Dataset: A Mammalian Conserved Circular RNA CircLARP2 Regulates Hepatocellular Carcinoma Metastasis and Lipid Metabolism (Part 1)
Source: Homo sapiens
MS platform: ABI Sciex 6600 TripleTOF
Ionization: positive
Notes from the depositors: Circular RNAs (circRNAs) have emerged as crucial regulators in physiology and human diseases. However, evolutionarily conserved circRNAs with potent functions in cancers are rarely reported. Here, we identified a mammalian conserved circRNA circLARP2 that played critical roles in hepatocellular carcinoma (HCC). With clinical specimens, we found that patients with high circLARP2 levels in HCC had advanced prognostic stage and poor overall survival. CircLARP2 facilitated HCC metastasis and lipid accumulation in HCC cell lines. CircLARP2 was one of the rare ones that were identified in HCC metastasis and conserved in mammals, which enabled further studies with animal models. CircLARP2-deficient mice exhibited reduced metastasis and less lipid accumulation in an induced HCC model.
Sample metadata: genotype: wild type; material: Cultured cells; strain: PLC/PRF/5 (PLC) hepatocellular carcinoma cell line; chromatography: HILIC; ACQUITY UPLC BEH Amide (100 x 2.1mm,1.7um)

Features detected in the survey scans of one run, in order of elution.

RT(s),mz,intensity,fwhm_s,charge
491,834.5264,8.1e6,11,1
491,776.5189,6.9e6,4,1
491,857.5123,4.8e6,6,1
491,736.4893,3.7e6,6,1
491,809.5719,3.1e6,6,1
491,897.4792,2.0e6,6,-
492,677.5290,2.7e6,12,-
493,696.5392,1.9e6,6,-
495,908.5321,8.5e6,9,-
495,734.5702,7.1e6,7,1
495,676.5238,7.1e6,9,-
495,738.5639,6.0e6,6,1
495,1484.0644,3.2e6,7,1
495,752.5787,2.4e6,6,-
495,1638.0622,1.8e6,8,-
495,793.6034,1.8e6,6,-
495,491.4644,1.5e6,6,-
496,1434.0487,1.3e7,6,1
496,1458.0494,2.8e6,12,1
496,490.4610,2.5e6,6,-
496,337.2730,1.8e6,17,-
496,1460.0650,2.2e7,5,1
496,1615.0756,3.8e6,8,1
496,322.2521,2.7e6,8,-
496,929.5097,2.5e6,10,-
496,1770.0850,1.9e6,5,1
496,1589.0577,1.6e6,5,1
497,907.5288,1.9e7,10,-
497,930.6039,1.8e7,9,1
497,734.4949,1.1e7,17,-
497,538.5183,1.0e7,7,1
497,549.4867,1.0e7,18,1
497,834.5819,8.1e6,7,1
497,339.2885,6.1e6,11,1
497,768.5511,5.4e6,5,1
497,726.5411,4.9e6,7,-
497,923.4958,3.5e6,9,1
497,1278.8858,3.0e6,6,1
497,1010.6589,3.0e6,5,-
497,1510.0812,2.8e6,10,1
497,909.5351,2.8e6,10,-
497,1637.0571,2.6e6,8,-
497,528.4969,2.6e6,9,-
497,393.3376,2.5e6,6,-
497,766.5610,2.0e6,9,-
497,1437.0593,1.5e6,7,-
497,686.5093,1.5e6,7,-
499,764.5559,3.9e6,9,-
499,672.5398,3.8e6,6,1
499,492.4763,2.9e6,6,-
499,594.4842,2.8e6,7,-
499,774.5643,2.5e6,7,-
499,708.5530,2.1e6,11,-
499,786.5978,1.6e6,7,-
499,652.5362,1.5e6,8,-
500,692.5208,2.1e7,10,-
500,621.4865,8.6e6,6,1
500,654.5282,6.1e6,7,1
500,735.4987,4.0e6,17,-
502,694.5235,5.3e6,6,1
502,762.5416,5.3e6,9,1
502,699.5395,1.5e6,7,-
503,1482.0487,2.2e6,6,1
504,784.5127,2.3e6,11,1
505,768.4921,4.6e6,9,1
505,820.5053,3.0e6,7,1
505,814.5045,2.7e6,5,-
507,786.4768,2.9e6,8,-
507,521.4554,2.4e6,9,1
507,815.5072,2.3e6,6,-
507,650.4374,1.6e6,9,-
508,810.5261,5.1e6,9,1
508,662.4740,4.2e6,8,-
508,587.5018,3.3e6,7,1
508,1419.0883,3.2e6,8,1
508,861.5464,2.0e6,8,-
508,883.5277,1.5e6,9,-
509,906.5998,2.8e6,9,1
509,1441.0680,2.0e6,6,1
509,1400.0895,1.9e6,5,-
509,773.5094,1.7e6,7,1
509,603.5254,1.6e6,8,-
510,671.5467,2.6e6,6,-
511,778.5337,2.0e7,9,1
511,662.5100,1.1e7,7,1
511,742.5358,7.8e6,12,1
511,788.5572,6.7e6,9,1
511,727.5117,6.1e6,7,-
511,652.4662,3.9e6,6,1
511,734.5694,3.8e6,8,1
511,814.5340,3.5e6,5,1
511,1445.1037,3.1e6,4,1
511,1378.1084,2.9e6,5,1
511,1486.0795,2.6e6,9,1
511,736.5816,2.5e6,7,-
511,712.4904,2.2e6,7,1
511,721.5418,2.2e6,7,-
511,750.5414,1.7e6,8,1
511,1467.0849,1.5e6,4,-
511,847.5248,1.4e6,6,-
511,846.5225,1.4e6,9,-
512,760.5109,5.3e6,16,1
512,721.5834,4.9e6,6,1
512,680.5443,4.0e6,7,1
512,836.5403,3.5e6,8,1
512,794.5092,2.1e6,8,1
512,880.5831,1.4e6,9,-
513,834.5835,1.2e7,8,1
513,856.5840,5.4e6,11,1
513,698.5550,2.1e6,7,-
513,1513.0979,1.4e6,7,-
514,518.4922,2.1e6,8,-
514,688.4897,1.6e7,11,-
514,714.5029,9.7e6,7,1
514,764.5567,7.7e6,8,1
514,547.4708,7.0e6,8,1
514,613.5174,6.4e6,9,1
514,848.6078,2.2e6,6,-
514,1448.0649,1.8e6,5,-
514,506.4922,1.7e6,10,1
514,870.5888,1.7e6,7,1
514,1103.6787,1.4e6,6,1
515,788.5202,9.9e6,9,1
515,647.5020,2.6e6,6,1
516,1227.7548,1.3e7,9,1
516,885.5466,3.1e6,10,-
516,1472.0633,1.8e6,7,1
516,1209.7435,1.7e6,8,1
516,710.4719,1.7e6,7,1
517,802.5338,2.0e7,9,1
517,689.4941,6.4e6,9,1
517,1536.0959,3.1e6,13,-
517,1560.0986,2.4e6,6,1
517,1510.0799,2.3e6,7,-
517,840.5493,1.8e6,8,1
517,1512.0941,1.6e6,23,-
518,1024.6740,2.3e6,7,-
518,1006.6654,1.6e6,5,-
520,1340.8950,7.5e6,7,2
520,1040.6707,4.5e6,6,1
520,1062.6519,3.0e6,8,1
520,1537.0997,2.7e6,13,-
520,822.5257,2.1e6,10,1
520,379.0129,1.7e6,11,-
520,1022.6593,1.5e6,6,1
521,738.5054,2.0e7,7,1
521,703.5733,6.5e6,12,1
521,597.4862,5.4e6,7,1
521,810.6010,3.1e6,6,1
521,878.5730,3.0e6,8,1
521,883.5285,2.4e6,7,1
521,861.5466,2.3e6,7,1
521,563.5020,1.9e6,7,1
521,762.5627,1.6e6,8,-
522,715.5734,9.8e6,7,1
522,688.5257,9.7e6,16,1
522,738.5417,3.5e6,8,1
522,686.5081,2.7e6,6,1
522,1499.0845,2.0e6,8,-
522,536.5025,1.7e6,10,-
523,764.5201,3.8e6,8,-
523,752.5570,2.5e6,8,1
524,828.5496,7.5e6,11,1
524,1474.0831,5.0e6,7,1
524,1448.0646,3.7e6,7,1
524,720.4959,2.9e6,6,1
524,650.4374,1.4e6,8,-
525,1436.0662,6.0e6,6,1
525,741.5515,4.9e6,7,1
525,1524.0993,2.8e6,6,1
525,652.5365,2.2e6,7,-
525,1458.0466,1.9e6,5,1
525,1496.0650,1.4e6,8,1
526,895.5280,1.6e6,7,1
528,613.5175,1.5e7,6,1
528,589.5176,5.7e6,10,1
528,904.5886,2.6e6,11,-
528,890.5723,2.5e6,8,-
528,873.5459,2.5e6,6,1
528,909.5439,2.1e6,10,1
529,627.5333,1.6e7,13,1
529,776.5563,1.1e7,8,1
529,712.5248,5.1e6,8,1
529,584.5599,4.4e6,8,1
529,651.5331,3.2e6,10,-
529,887.5617,2.3e6,11,-
529,750.5052,2.1e6,6,1
529,790.5320,2.1e6,8,1
529,932.6199,1.5e6,10,1
529,830.5633,1.4e6,5,-
529,816.6447,1.4e6,10,1
530,834.5843,1.1e7,9,1
530,639.5335,4.5e6,9,1
530,882.5985,3.2e6,5,1
530,1047.6942,2.8e6,4,1
531,1065.7020,1.3e7,7,1
531,1110.7605,2.8e6,6,1
532,714.5051,1.0e7,9,1
532,1384.8298,3.9e6,5,1
532,748.5124,2.4e6,17,-
